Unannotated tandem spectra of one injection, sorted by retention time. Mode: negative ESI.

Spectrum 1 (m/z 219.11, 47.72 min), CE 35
#mass, Height
201.09, 1.000

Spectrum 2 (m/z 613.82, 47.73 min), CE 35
#mass, Height
409.34, 0.148
427.71, 0.240
452.33, 0.317
459.07, 0.159
493.42, 0.210
518.72, 0.233
551.45, 0.244
554.94, 0.249
555.67, 0.500
568.02, 0.350
569.92, 0.167
577.90, 0.132
587.69, 0.567
590.33, 0.538
595.85, 1.000
596.73, 0.214
604.62, 0.405
605.86, 0.232

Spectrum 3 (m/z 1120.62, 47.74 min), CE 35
#mass, Height
771.50, 1.000

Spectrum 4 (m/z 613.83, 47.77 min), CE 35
#mass, Height
245.11, 0.127
413.46, 0.123
501.13, 0.119
545.77, 0.044
551.31, 0.069
553.69, 0.135
567.17, 0.161
568.06, 0.273
569.40, 0.161
570.88, 0.081
578.18, 0.700
581.98, 0.052
590.44, 0.059
591.25, 0.287
595.74, 1.000
596.64, 0.347
604.73, 0.531

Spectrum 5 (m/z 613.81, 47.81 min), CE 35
#mass, Height
399.02, 0.084
457.12, 0.065
470.46, 0.068
507.03, 0.082
528.14, 0.182
532.46, 0.076
546.48, 0.191
548.99, 0.089
557.92, 0.046
567.01, 1.000
567.77, 0.876
569.09, 0.606
570.19, 0.207
582.66, 0.054
590.27, 0.283
595.05, 0.458
595.94, 0.170

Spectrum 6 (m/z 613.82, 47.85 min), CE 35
#mass, Height
378.99, 0.128
440.99, 0.245
464.99, 0.219
513.21, 0.316
516.86, 0.151
525.29, 0.138
539.88, 0.460
553.99, 0.264
556.31, 0.507
559.87, 0.129
566.82, 0.370
568.01, 1.000
568.97, 0.172
570.18, 0.329
586.39, 0.168
590.68, 0.534
594.81, 0.422
596.16, 0.196

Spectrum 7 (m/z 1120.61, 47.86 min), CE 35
#mass, Height
1055.17, 1.000

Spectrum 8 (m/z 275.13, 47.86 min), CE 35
#mass, Height
231.06, 0.056
239.20, 0.205
257.24, 1.000

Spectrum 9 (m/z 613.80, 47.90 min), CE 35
#mass, Height
380.36, 0.107
453.91, 0.338
468.48, 0.134
482.17, 0.108
498.61, 0.489
512.08, 0.355
528.00, 0.300
529.77, 0.159
556.80, 0.106
567.12, 0.247
568.21, 0.481
570.14, 0.234
570.93, 0.099
590.55, 0.242
591.74, 0.190
595.07, 1.000
596.11, 0.507
613.98, 0.105

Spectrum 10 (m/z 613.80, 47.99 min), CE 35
#mass, Height
242.95, 0.313
360.29, 0.424
408.76, 0.235
457.23, 0.203
519.66, 0.285
527.80, 0.451
528.88, 0.322
532.54, 0.370
551.87, 0.225
555.27, 0.243
568.26, 0.212
569.15, 0.313
578.04, 0.515
584.63, 0.223
594.99, 1.000
596.15, 0.501
604.53, 0.866
605.53, 0.425

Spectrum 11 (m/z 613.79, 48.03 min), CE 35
#mass, Height
241.24, 0.466
467.33, 0.358
471.08, 0.327
480.52, 1.000
486.88, 0.208
525.45, 0.195
526.30, 0.340
539.05, 0.433
545.21, 0.360
545.96, 0.713
548.84, 0.131
555.23, 0.208
566.82, 0.371
568.17, 0.480
569.15, 0.729
569.96, 0.316
576.77, 0.193
596.01, 0.928

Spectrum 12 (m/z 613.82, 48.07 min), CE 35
#mass, Height
367.57, 0.101
373.36, 0.088
430.31, 0.369
481.00, 0.313
499.89, 0.117
516.97, 0.094
521.72, 0.153
543.81, 0.089
549.90, 0.147
551.85, 0.122
567.14, 0.343
567.92, 0.114
569.93, 0.225
585.90, 0.290
590.06, 1.000
595.79, 0.615
596.85, 0.205
613.64, 0.215

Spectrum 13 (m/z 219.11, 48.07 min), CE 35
#mass, Height
201.15, 1.000

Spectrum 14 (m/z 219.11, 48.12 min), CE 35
#mass, Height
201.07, 1.000

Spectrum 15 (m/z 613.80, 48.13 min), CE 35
#mass, Height
242.94, 0.238
425.08, 0.293
528.73, 0.993
534.27, 0.370
542.87, 0.203
550.15, 0.530
551.32, 0.728
558.06, 0.184
566.99, 0.908
568.13, 0.192
575.31, 0.237
578.20, 0.251
581.43, 0.729
589.89, 0.556
592.25, 0.324
595.19, 1.000
596.00, 0.449
604.62, 0.635

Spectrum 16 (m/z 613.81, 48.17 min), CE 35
#mass, Height
443.14, 0.202
472.19, 0.218
514.39, 0.135
523.24, 0.133
525.84, 0.111
551.41, 0.205
567.21, 0.278
568.08, 0.417
569.14, 1.000
576.46, 0.282
577.18, 0.292
578.16, 0.241
581.89, 0.586
583.14, 0.293
592.91, 0.387
595.69, 0.652
596.44, 0.106
603.89, 0.473

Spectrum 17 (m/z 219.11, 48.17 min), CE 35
#mass, Height
175.11, 0.056
201.06, 1.000

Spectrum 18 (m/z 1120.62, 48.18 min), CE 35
#mass, Height
975.61, 0.432
1102.61, 1.000

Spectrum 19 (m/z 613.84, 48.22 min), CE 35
#mass, Height
477.08, 0.159
517.28, 0.302
524.13, 0.125
528.88, 0.274
542.23, 0.125
551.89, 0.221
557.40, 0.172
567.68, 1.000
568.36, 0.261
569.20, 0.322
577.56, 0.299
582.97, 0.209
595.63, 0.159
596.78, 0.241
597.97, 0.112
598.97, 0.287
603.74, 0.726
604.37, 0.119

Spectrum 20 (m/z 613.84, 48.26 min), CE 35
#mass, Height
357.18, 0.130
365.53, 0.163
414.50, 0.066
441.35, 0.117
476.80, 0.078
500.34, 0.099
513.78, 0.130
522.27, 0.382
524.01, 0.070
525.55, 0.149
530.28, 0.074
557.90, 0.234
567.76, 1.000
581.26, 0.144
591.03, 0.266
595.71, 0.297
596.44, 0.302
597.97, 0.316

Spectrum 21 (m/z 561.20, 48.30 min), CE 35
#mass, Height
348.12, 0.114
375.29, 0.082
445.17, 0.127
471.00, 0.140
476.81, 0.369
493.02, 0.153
498.26, 0.251
506.28, 0.335
507.20, 0.193
515.01, 1.000
516.29, 0.650
517.27, 0.328
525.18, 0.154
532.76, 0.237
538.90, 0.492
543.14, 0.257
544.09, 0.131
551.39, 0.204

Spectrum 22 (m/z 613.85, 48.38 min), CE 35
#mass, Height
468.03, 0.294
476.71, 0.414
496.05, 0.262
517.97, 0.125
524.26, 0.120
527.43, 0.226
528.81, 0.133
549.86, 0.598
556.74, 0.473
565.96, 0.382
567.06, 0.353
568.31, 0.109
577.10, 0.250
590.16, 0.256
592.01, 0.741
594.92, 0.208
595.77, 1.000
604.94, 0.133

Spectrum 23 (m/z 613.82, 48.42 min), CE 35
#mass, Height
301.22, 0.306
305.84, 0.390
355.22, 0.463
455.43, 1.000
496.14, 0.369
497.33, 0.345
503.94, 0.799
523.91, 0.799
555.96, 0.985
567.72, 0.325
569.35, 0.687
570.21, 0.818
583.68, 0.297
590.53, 0.316
595.86, 0.736
604.19, 0.345
605.61, 0.455
613.71, 0.203

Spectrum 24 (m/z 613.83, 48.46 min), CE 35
#mass, Height
383.83, 0.147
461.36, 0.283
511.74, 0.087
541.41, 0.099
545.94, 0.199
550.76, 0.434
567.12, 0.769
567.98, 0.701
569.02, 0.202
576.13, 0.074
577.47, 0.131
578.27, 0.101
578.99, 0.070
588.86, 0.073
591.45, 0.889
595.78, 1.000
604.70, 0.899
613.85, 0.406

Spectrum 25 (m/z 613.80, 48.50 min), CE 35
#mass, Height
331.01, 0.460
357.42, 0.391
426.00, 0.205
523.23, 0.412
558.60, 0.197
566.78, 0.241
567.85, 0.436
569.14, 0.197
569.82, 0.617
571.92, 0.172
573.37, 0.199
581.58, 0.279
584.90, 0.618
591.26, 0.724
595.02, 0.628
596.08, 0.179
601.17, 1.000
613.72, 0.222

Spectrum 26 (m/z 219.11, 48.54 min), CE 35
#mass, Height
201.08, 1.000

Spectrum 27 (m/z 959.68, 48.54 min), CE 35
#mass, Height
679.35, 0.722
893.43, 0.472
900.60, 0.314
904.60, 0.549
906.47, 1.000
911.63, 0.381
912.69, 0.943
937.41, 0.232
944.58, 0.262
945.49, 0.246

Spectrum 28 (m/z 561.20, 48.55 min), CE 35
#mass, Height
266.13, 0.271
290.75, 0.120
332.92, 0.688
368.71, 0.337
385.64, 0.178
417.04, 0.348
465.33, 0.279
493.11, 0.575
501.47, 0.188
514.85, 1.000
515.74, 0.312
524.63, 0.430
525.32, 0.168
528.99, 0.893
537.79, 0.179
542.86, 0.953
543.58, 0.614
550.41, 0.133

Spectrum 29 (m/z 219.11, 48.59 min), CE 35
#mass, Height
175.02, 0.043
201.10, 1.000

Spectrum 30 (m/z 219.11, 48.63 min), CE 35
#mass, Height
201.06, 1.000

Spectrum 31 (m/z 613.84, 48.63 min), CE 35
#mass, Height
253.98, 0.418
381.73, 0.326
413.22, 0.231
473.28, 0.285
513.01, 0.413
517.37, 0.213
525.35, 0.471
552.34, 0.568
568.84, 0.350
570.15, 0.252
571.21, 0.336
575.23, 0.400
579.04, 1.000
582.97, 0.561
591.45, 0.667
595.43, 0.448
596.38, 0.337
604.52, 0.211

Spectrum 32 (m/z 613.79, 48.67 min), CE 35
#mass, Height
273.29, 0.208
393.28, 0.281
451.35, 0.276
501.77, 0.333
517.27, 0.284
518.01, 0.352
531.81, 0.310
535.91, 0.233
549.97, 0.493
556.70, 0.635
567.84, 1.000
571.26, 0.379
581.96, 0.252
587.05, 0.286
590.47, 0.929
596.06, 0.583
604.54, 0.436
613.67, 0.300

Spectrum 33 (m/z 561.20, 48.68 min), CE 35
#mass, Height
212.99, 0.315
296.80, 0.188
319.08, 0.084
344.99, 0.150
405.20, 0.103
421.34, 0.088
427.40, 0.116
446.93, 0.089
476.94, 0.085
482.45, 0.131
497.43, 0.205
514.94, 0.561
516.16, 0.134
537.90, 0.359
542.99, 1.000
544.15, 0.133
551.80, 0.436
561.14, 0.230

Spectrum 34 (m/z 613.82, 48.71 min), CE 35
#mass, Height
339.23, 0.371
409.44, 0.311
516.82, 0.226
520.71, 0.264
523.69, 0.307
550.75, 0.839
566.66, 0.447
567.49, 1.000
568.29, 0.280
570.79, 0.681
577.82, 0.259
581.81, 0.838
587.08, 0.518
591.72, 0.307
595.13, 0.509
598.80, 0.672
599.49, 0.419
613.49, 0.342

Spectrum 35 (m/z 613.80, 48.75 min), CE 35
#mass, Height
274.93, 0.667
424.98, 0.248
443.45, 0.256
485.14, 0.293
486.89, 0.353
517.66, 0.860
540.01, 0.610
548.24, 0.400
553.13, 0.345
558.93, 0.413
567.74, 1.000
570.55, 0.440
576.91, 0.585
591.03, 0.303
595.01, 0.296
595.84, 0.682
599.08, 0.417
604.77, 0.745

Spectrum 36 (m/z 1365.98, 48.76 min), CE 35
#mass, Height
501.98, 0.179
1075.86, 0.453
1205.98, 1.000
1341.99, 0.467
1356.06, 0.393

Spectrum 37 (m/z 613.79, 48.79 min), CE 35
#mass, Height
255.33, 0.161
390.51, 0.122
403.26, 0.115
411.18, 0.127
523.96, 0.192
536.26, 0.197
550.04, 0.072
551.63, 0.330
567.00, 0.448
567.81, 0.282
568.90, 0.371
569.88, 0.115
577.25, 0.261
586.81, 0.087
594.49, 0.108
595.82, 1.000
598.04, 0.169
613.73, 0.153

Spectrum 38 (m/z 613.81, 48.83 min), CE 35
#mass, Height
330.01, 0.103
394.07, 0.152
401.05, 0.184
422.45, 0.165
467.69, 0.099
518.01, 0.192
544.83, 0.142
546.10, 0.110
552.32, 0.126
555.38, 0.113
568.19, 0.326
569.46, 0.136
570.68, 0.125
576.37, 0.144
581.73, 0.120
590.15, 0.519
595.14, 1.000
595.93, 0.165

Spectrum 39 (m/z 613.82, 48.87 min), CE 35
#mass, Height
315.26, 0.146
356.96, 0.288
450.30, 0.344
518.04, 0.136
531.63, 0.637
552.04, 0.538
565.84, 0.174
567.05, 1.000
567.83, 0.801
570.72, 0.500
571.68, 0.930
573.84, 0.235
577.87, 0.458
578.69, 0.869
585.75, 0.176
591.76, 0.503
597.06, 0.954
613.88, 0.307

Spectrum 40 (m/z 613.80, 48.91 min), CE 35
#mass, Height
451.50, 0.325
469.71, 0.287
474.83, 0.417
484.87, 0.265
491.17, 0.287
496.07, 0.291
544.91, 0.283
549.94, 0.518
566.79, 0.986
568.04, 0.478
568.96, 0.329
570.46, 0.359
573.87, 0.333
581.90, 0.366
594.92, 1.000
596.35, 0.314
605.20, 0.345
613.82, 0.542

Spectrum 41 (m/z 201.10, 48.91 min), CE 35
#mass, Height
74.76, 0.073
92.68, 0.044
139.14, 0.051
157.00, 0.133
183.04, 0.421
185.04, 1.000

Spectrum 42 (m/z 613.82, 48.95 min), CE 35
#mass, Height
456.54, 0.055
482.05, 0.124
483.64, 0.122
499.65, 0.126
536.46, 0.070
538.09, 0.102
551.85, 0.143
553.41, 0.084
567.73, 1.000
568.38, 0.436
569.43, 0.105
571.76, 0.059
577.77, 0.062
583.46, 0.151
595.20, 0.463
596.57, 0.062
597.36, 0.136
604.41, 0.215

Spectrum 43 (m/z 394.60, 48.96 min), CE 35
#mass, Height
152.83, 0.194
259.08, 0.191
288.31, 0.246
306.22, 0.925
313.37, 0.200
321.02, 0.265
323.25, 0.488
331.16, 0.543
332.13, 0.646
339.75, 0.479
348.00, 0.383
349.13, 0.849
350.19, 1.000
359.07, 0.817
375.92, 0.704
376.83, 0.643
377.93, 0.246
386.04, 0.344

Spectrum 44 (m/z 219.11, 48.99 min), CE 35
#mass, Height
201.06, 1.000

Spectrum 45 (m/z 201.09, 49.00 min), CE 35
#mass, Height
155.11, 0.048
157.05, 0.081
183.05, 0.150
185.09, 1.000

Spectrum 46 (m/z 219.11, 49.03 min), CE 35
#mass, Height
201.08, 1.000

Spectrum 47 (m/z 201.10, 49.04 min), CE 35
#mass, Height
74.86, 0.051
157.06, 0.136
183.04, 0.185
185.10, 1.000

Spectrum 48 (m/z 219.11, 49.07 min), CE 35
#mass, Height
201.09, 1.000

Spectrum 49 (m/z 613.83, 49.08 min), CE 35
#mass, Height
232.87, 0.480
446.98, 0.161
453.22, 0.155
476.04, 0.180
517.29, 0.269
523.09, 0.315
525.00, 0.179
528.48, 0.320
539.07, 0.133
550.00, 0.093
567.63, 1.000
569.07, 0.497
573.27, 0.542
575.50, 0.251
577.07, 0.203
585.47, 0.690
593.46, 0.057
595.57, 0.607

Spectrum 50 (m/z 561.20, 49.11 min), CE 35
#mass, Height
283.13, 0.123
361.29, 0.356
385.02, 0.135
389.34, 0.264
412.85, 0.246
421.26, 0.129
440.85, 0.096
459.25, 0.177
466.07, 0.121
472.13, 0.319
497.20, 0.085
514.98, 1.000
515.98, 0.159
517.46, 0.349
525.70, 0.101
539.37, 0.196
542.98, 0.841
561.58, 0.120

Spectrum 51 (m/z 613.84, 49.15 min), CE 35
#mass, Height
386.19, 0.244
438.04, 0.139
486.18, 0.436
503.82, 0.150
517.00, 0.215
545.24, 0.507
548.92, 0.620
567.13, 0.946
567.83, 0.497
570.14, 1.000
578.41, 0.226
582.06, 0.781
584.45, 0.432
590.83, 0.254
595.76, 0.149
598.52, 0.940
604.33, 0.655
612.34, 0.756

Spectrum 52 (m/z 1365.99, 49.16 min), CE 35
#mass, Height
804.12, 0.693
1231.74, 1.000
1258.81, 0.669

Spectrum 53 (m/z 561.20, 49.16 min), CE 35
#mass, Height
270.99, 0.159
326.51, 0.237
421.03, 0.159
480.93, 0.128
487.32, 0.190
493.16, 0.488
496.63, 0.147
497.76, 0.153
515.05, 0.773
515.89, 0.612
516.72, 0.380
521.53, 0.533
531.80, 0.133
538.07, 0.324
541.09, 0.469
542.92, 1.000
552.50, 0.700
561.08, 0.448

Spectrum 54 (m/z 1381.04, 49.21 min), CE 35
#mass, Height
1352.23, 1.000
1353.13, 0.559

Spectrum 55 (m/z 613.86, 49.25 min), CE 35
#mass, Height
189.89, 0.175
355.04, 0.242
409.31, 0.177
545.02, 0.230
545.64, 0.158
566.94, 0.450
567.97, 1.000
568.98, 0.185
570.09, 0.250
582.89, 0.198
583.71, 0.356
586.73, 0.809
590.91, 0.310
595.53, 0.417
596.57, 0.290
598.87, 0.357
604.29, 0.364
613.76, 0.349

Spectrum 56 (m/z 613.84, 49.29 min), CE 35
#mass, Height
338.20, 0.143
342.29, 0.293
369.73, 0.122
379.15, 0.110
483.31, 0.160
490.86, 0.251
495.45, 0.465
513.31, 0.141
544.93, 0.144
546.10, 0.165
554.51, 0.151
566.34, 0.472
567.21, 1.000
568.04, 0.451
569.49, 0.115
590.23, 0.394
595.89, 0.494
612.24, 0.315

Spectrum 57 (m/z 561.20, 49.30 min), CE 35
#mass, Height
213.09, 0.080
393.67, 0.295
415.99, 0.183
425.25, 0.184
445.35, 0.169
456.56, 0.148
465.17, 0.085
473.99, 0.135
481.85, 0.158
492.89, 0.116
515.02, 0.267
517.03, 0.897
518.01, 0.085
537.81, 0.158
542.60, 1.000
543.73, 0.833
551.43, 0.485
560.88, 0.127

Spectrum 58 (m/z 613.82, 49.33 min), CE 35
#mass, Height
412.25, 0.700
470.72, 0.887
519.47, 0.287
521.81, 0.375
533.28, 0.182
545.08, 0.380
545.80, 0.259
551.90, 0.195
554.92, 0.424
567.20, 0.538
568.00, 1.000
569.79, 0.233
577.59, 0.703
590.74, 0.357
594.84, 0.508
595.55, 0.517
604.10, 0.265
605.34, 0.576

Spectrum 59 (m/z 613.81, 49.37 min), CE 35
#mass, Height
432.27, 0.179
440.03, 0.113
525.85, 0.077
556.01, 0.080
557.31, 0.250
558.81, 0.275
566.71, 0.177
567.32, 0.165
568.28, 0.150
569.31, 0.229
574.85, 0.166
576.47, 0.104
577.81, 0.135
582.92, 0.236
586.77, 0.156
590.17, 0.204
595.09, 1.000
596.62, 0.176

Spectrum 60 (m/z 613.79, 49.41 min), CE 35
#mass, Height
400.21, 0.167
421.25, 0.247
446.40, 0.504
466.04, 0.104
497.10, 0.111
510.78, 0.090
517.57, 0.697
528.90, 0.311
549.30, 0.236
551.02, 0.238
560.86, 1.000
567.94, 0.521
568.83, 0.154
578.07, 0.091
595.50, 0.286
596.20, 0.139
597.14, 0.133
613.97, 0.097

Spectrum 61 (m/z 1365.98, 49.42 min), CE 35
#mass, Height
1106.16, 1.000
1322.03, 0.659

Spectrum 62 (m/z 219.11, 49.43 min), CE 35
#mass, Height
175.03, 0.097
201.05, 1.000

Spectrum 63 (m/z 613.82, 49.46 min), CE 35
#mass, Height
321.33, 0.111
413.23, 0.120
466.14, 0.228
507.47, 0.187
509.63, 0.103
518.35, 0.343
519.29, 0.277
527.27, 0.098
545.72, 0.187
551.55, 0.419
567.40, 1.000
569.67, 0.182
570.87, 0.397
590.59, 0.473
595.21, 0.592
596.00, 0.854
598.12, 0.078
599.10, 0.297

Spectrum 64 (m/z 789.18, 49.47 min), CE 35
#mass, Height
325.67, 0.380
661.23, 0.211
681.62, 0.163
722.37, 0.230
724.94, 0.469
738.67, 0.415
742.69, 1.000
745.24, 0.665
752.82, 0.199
770.97, 0.637

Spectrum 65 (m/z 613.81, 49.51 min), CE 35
#mass, Height
313.98, 0.209
366.38, 0.273
371.00, 0.189
465.45, 0.181
530.97, 0.195
544.80, 0.409
546.19, 0.195
550.83, 0.187
551.90, 0.266
560.85, 0.267
567.79, 1.000
569.72, 0.412
572.85, 0.245
582.18, 0.224
589.23, 0.229
590.61, 0.188
595.08, 0.381
595.91, 0.967

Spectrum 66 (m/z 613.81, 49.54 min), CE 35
#mass, Height
450.78, 0.192
466.31, 0.253
492.89, 0.088
515.13, 0.053
517.03, 0.101
518.21, 0.352
525.92, 0.086
540.24, 0.077
545.15, 0.276
551.16, 0.053
568.13, 0.642
569.45, 0.470
570.98, 0.054
578.35, 0.191
585.21, 0.105
595.81, 0.876
604.73, 1.000
613.67, 0.749

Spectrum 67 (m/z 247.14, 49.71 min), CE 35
#mass, Height
229.23, 1.000

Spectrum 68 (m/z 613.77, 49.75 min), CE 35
#mass, Height
468.03, 0.147
481.12, 0.186
493.73, 0.294
511.15, 0.085
515.08, 0.224
541.96, 0.083
554.64, 0.186
567.27, 0.471
567.94, 1.000
570.26, 0.212
571.92, 0.095
577.64, 0.208
582.09, 0.127
585.36, 0.139
589.20, 0.222
594.83, 0.503
595.69, 0.515
598.38, 0.107

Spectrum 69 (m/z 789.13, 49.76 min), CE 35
#mass, Height
341.62, 0.173
591.21, 0.093
686.37, 0.204
696.90, 0.124
702.91, 0.070
724.58, 0.080
730.53, 0.050
742.24, 0.095
742.95, 0.093
751.06, 0.351
758.36, 0.609
761.61, 1.000
770.35, 0.411
771.12, 0.161
772.93, 0.068

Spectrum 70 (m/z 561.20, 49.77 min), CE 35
#mass, Height
373.49, 0.111
410.33, 0.093
415.07, 0.139
432.96, 0.322
447.06, 0.283
465.05, 0.098
466.52, 0.200
475.24, 0.074
492.79, 0.269
496.76, 0.110
501.48, 0.210
514.91, 0.876
518.10, 0.162
525.64, 0.249
532.53, 0.157
540.31, 0.254
542.92, 1.000
552.02, 0.271

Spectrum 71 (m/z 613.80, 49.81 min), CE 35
#mass, Height
223.23, 0.101
239.00, 0.135
278.06, 0.088
431.74, 0.301
471.04, 0.214
520.19, 0.734
522.90, 0.174
529.29, 0.226
531.43, 0.151
567.23, 0.675
568.15, 0.159
570.03, 0.095
570.85, 0.283
583.42, 0.263
585.98, 1.000
590.90, 0.153
595.25, 0.666
595.86, 0.762

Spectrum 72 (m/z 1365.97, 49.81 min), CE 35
#mass, Height
1329.52, 0.626
1363.95, 1.000

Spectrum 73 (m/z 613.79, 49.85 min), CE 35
#mass, Height
237.00, 0.213
345.91, 0.124
421.27, 0.084
499.48, 0.067
517.15, 0.063
517.78, 0.233
538.01, 0.129
540.11, 0.194
542.28, 0.166
560.38, 0.214
567.69, 0.876
572.05, 0.107
582.36, 0.166
583.81, 0.112
592.35, 0.767
595.25, 0.859
596.17, 1.000
613.73, 0.154

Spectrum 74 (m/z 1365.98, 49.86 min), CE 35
#mass, Height
1106.14, 0.221
1295.57, 0.214
1343.64, 1.000

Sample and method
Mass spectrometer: LTQ-FT (Thermo Fisher Scientific)
Sample: blank or medium control
Title: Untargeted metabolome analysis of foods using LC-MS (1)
